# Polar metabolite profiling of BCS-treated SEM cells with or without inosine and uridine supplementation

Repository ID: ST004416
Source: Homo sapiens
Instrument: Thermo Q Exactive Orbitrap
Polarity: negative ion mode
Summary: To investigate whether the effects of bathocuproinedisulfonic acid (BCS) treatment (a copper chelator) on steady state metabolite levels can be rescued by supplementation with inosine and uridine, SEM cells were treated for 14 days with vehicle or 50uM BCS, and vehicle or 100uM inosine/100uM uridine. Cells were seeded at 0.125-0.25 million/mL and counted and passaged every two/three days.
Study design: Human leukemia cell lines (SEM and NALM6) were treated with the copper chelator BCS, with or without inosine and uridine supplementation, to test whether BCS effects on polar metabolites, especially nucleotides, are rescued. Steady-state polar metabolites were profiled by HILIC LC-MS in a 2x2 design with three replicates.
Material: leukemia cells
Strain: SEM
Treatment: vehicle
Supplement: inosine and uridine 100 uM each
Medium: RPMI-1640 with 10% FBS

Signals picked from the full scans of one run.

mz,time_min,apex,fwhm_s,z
88.040,13.44,2.8e4,33,-
175.036,13.44,2.8e4,19,-
217.977,13.44,2.8e4,19,-
139.011,13.44,2.6e4,12,-
202.073,13.44,2.3e4,15,-
134.917,13.44,2.2e4,10,-
385.042,13.46,4.6e4,55,-
294.974,13.46,2.4e4,13,-
341.109,13.46,2.2e4,17,-
377.036,13.49,4.3e4,63,-
260.873,13.49,2.6e4,24,-
391.052,13.49,2.5e4,24,-
153.114,13.51,1.4e5,23,-
168.083,13.51,2.6e4,13,-
393.031,13.53,6.8e4,17,-
381.031,13.53,2.7e4,18,-
228.014,13.53,2.5e4,17,-
572.001,13.53,2.1e4,18,-
311.004,13.55,3.2e4,27,-
315.000,13.57,5.7e4,24,-
241.218,13.57,3.5e4,122,-
269.030,13.57,3.3e4,11,-
273.025,13.59,1.7e5,29,-
576.067,13.59,2.8e4,15,-
254.919,13.59,2.4e4,19,-
395.175,13.59,2.3e4,12,-
382.965,13.61,1.4e5,116,-
479.049,13.61,3.1e4,10,-
244.906,13.61,3.1e4,27,-
176.934,13.61,2.4e4,10,-
151.005,13.61,2.4e4,8,-
259.009,13.63,2.2e5,16,-
380.047,13.63,8.6e4,16,-
370.041,13.63,4.1e4,17,-
236.912,13.63,2.9e4,44,-
445.062,13.63,2.8e4,33,-
268.046,13.63,2.0e4,7,-
166.052,13.63,1.9e4,19,-
426.022,13.65,4.0e4,63,-
206.031,13.65,3.5e4,73,-
206.047,13.65,2.4e4,11,-
336.057,13.67,1.7e5,16,-
126.987,13.67,3.5e4,182,-
210.992,13.67,3.4e4,11,-
428.933,13.67,3.2e4,58,-
477.052,13.67,2.4e4,24,-
463.073,13.67,2.4e4,22,-
189.041,13.69,4.3e4,54,-
243.015,13.69,2.6e4,16,-
194.047,13.69,2.4e4,21,-
80.965,13.71,8.1e5,7,-
219.042,13.71,2.7e4,31,-
167.995,13.71,2.6e4,18,-
231.051,13.73,3.7e4,23,-
379.052,13.73,2.4e4,8,-
330.980,13.73,2.0e4,13,-
285.025,13.75,2.5e5,19,1
317.015,13.75,1.1e5,22,-
403.032,13.75,3.3e4,10,-
102.020,13.75,2.7e4,30,-
329.015,13.75,2.7e4,18,-
164.000,13.75,2.1e4,8,-
333.046,13.77,1.8e5,44,1
182.060,13.77,2.2e4,12,-
199.955,13.77,2.1e4,17,-
170.981,13.77,2.0e4,8,-
349.041,13.79,8.2e4,19,-
369.008,13.79,7.1e4,18,-
311.880,13.79,4.1e4,45,-
140.984,13.79,3.8e4,16,-
166.045,13.79,3.5e4,70,-
217.977,13.79,2.8e4,10,-
138.943,13.79,2.0e4,17,-
347.008,13.81,2.9e4,7,-
277.020,13.81,2.8e4,6,-
94.996,13.81,2.2e4,13,-
128.012,13.83,2.9e4,40,-
135.046,13.83,2.3e4,21,-
319.013,13.85,7.2e4,30,-
265.148,13.85,3.0e4,26,-
94.977,13.85,2.6e4,36,-
387.057,13.85,2.4e4,12,-
541.067,13.87,9.9e4,22,1
351.057,13.87,9.0e4,10,-
394.944,13.87,4.6e4,17,-
335.008,13.87,3.6e4,14,-
130.052,13.87,2.9e4,32,-
121.001,13.87,2.8e4,49,-
184.026,13.87,2.6e4,13,-
179.036,13.87,2.1e4,14,-
177.093,13.87,2.1e4,11,-
226.182,13.87,2.0e4,7,-
163.016,13.87,2.0e4,11,-
129.021,13.89,1.5e6,58,-
80.965,13.89,8.1e5,18,-
332.062,13.89,1.6e5,6,-
175.034,13.89,1.1e5,53,-
175.018,13.89,1.0e5,43,-
210.973,13.89,9.9e4,95,-
319.048,13.89,8.0e4,5,-
359.043,13.89,7.5e4,13,-
157.015,13.89,7.3e4,35,-
253.002,13.89,4.6e4,89,-
124.005,13.89,4.5e4,72,-
174.963,13.89,4.1e4,80,-
164.058,13.89,2.8e4,6,-
127.078,13.89,2.7e4,28,-
116.008,13.89,2.6e4,10,-
228.014,13.91,3.5e4,8,-
359.062,13.91,3.2e4,29,-
444.024,13.91,3.2e4,10,-
411.963,13.91,3.0e4,8,-
157.052,13.91,2.8e4,8,-
183.000,13.91,2.8e4,95,-
118.011,13.91,2.5e4,8,-
281.248,13.91,2.5e4,11,-
165.032,13.91,2.5e4,25,-
115.008,13.91,2.0e4,8,-
301.051,13.93,5.2e4,24,-
314.006,13.93,2.7e4,26,-
269.212,13.93,2.7e4,43,-
164.029,13.93,2.5e4,16,-
153.993,13.95,2.4e4,37,-
167.019,13.95,2.0e4,11,-
243.180,13.95,1.9e4,8,-
235.079,13.97,1.1e5,26,-
251.962,13.97,3.2e4,24,-
173.083,13.97,2.9e4,66,-
168.083,13.97,2.7e4,12,-
207.015,13.99,2.0e5,7,-
302.052,13.99,9.4e4,5,-
356.976,13.99,7.5e4,105,-
156.079,13.99,6.3e4,25,-
175.087,13.99,5.4e4,30,-
562.972,13.99,4.7e4,29,-
443.935,13.99,2.8e4,17,-
287.041,13.99,2.8e4,22,-
216.052,13.99,2.5e4,16,-
459.041,13.99,2.2e4,13,-
163.078,13.99,1.8e4,12,-
315.036,14.01,4.8e4,32,-
231.063,14.01,3.0e4,18,-
394.999,14.01,3.0e4,14,-
136.941,14.01,2.8e4,10,-
94.984,14.01,2.5e4,8,-
216.993,14.01,1.9e4,8,-
196.977,14.03,1.4e5,13,1
151.995,14.03,3.3e4,28,-
213.085,14.03,2.5e4,28,-
240.871,14.03,2.2e4,11,-
131.084,14.05,5.6e5,25,1
195.087,14.05,2.8e5,24,-
205.095,14.05,1.1e5,25,-
293.054,14.05,7.1e4,26,-
369.198,14.05,6.4e4,20,-
182.110,14.05,4.0e4,22,-
174.103,14.05,4.0e4,22,-
187.072,14.05,3.2e4,23,-
210.983,14.05,2.5e4,8,-
139.011,14.05,2.4e4,17,-
442.932,14.07,1.5e5,24,-
178.061,14.07,1.0e5,20,-
254.016,14.07,8.2e4,78,-
379.206,14.07,3.4e4,18,-
465.052,14.07,2.8e4,10,-
188.021,14.07,2.4e4,32,-
183.114,14.09,9.5e5,25,-
138.095,14.09,1.6e5,25,-
211.061,14.09,3.5e4,25,-
303.062,14.09,3.3e4,14,-
245.087,14.09,3.0e4,29,-
337.018,14.09,2.1e4,8,-
155.011,14.09,2.1e4,29,-
253.077,14.09,2.1e4,16,-
341.073,14.09,2.0e4,10,-
226.997,14.11,2.8e5,93,-
208.987,14.11,5.7e4,60,-
143.036,14.11,2.8e4,39,-
215.020,14.11,2.2e4,11,-
286.912,14.11,2.2e4,14,-
151.052,14.13,2.7e4,37,-
235.122,14.13,2.7e4,25,-
371.975,14.13,2.4e4,16,-
290.945,14.13,2.1e4,10,-
274.950,14.15,7.7e4,34,-
273.942,14.15,3.9e4,89,-
185.119,14.15,3.4e4,92,-
334.998,14.15,2.9e4,91,-
363.996,14.15,2.6e4,25,-
219.042,14.15,2.4e4,28,-
184.026,14.15,2.3e4,46,-
102.020,14.15,2.0e4,34,-
171.031,14.15,2.0e4,10,-
136.893,14.17,3.6e4,48,-
194.988,14.17,2.4e4,33,-
259.046,14.19,1.7e5,17,1
222.983,14.19,3.1e4,54,-
445.062,14.19,2.3e4,12,-
293.997,14.19,2.3e4,14,-
80.965,14.21,7.5e5,18,-
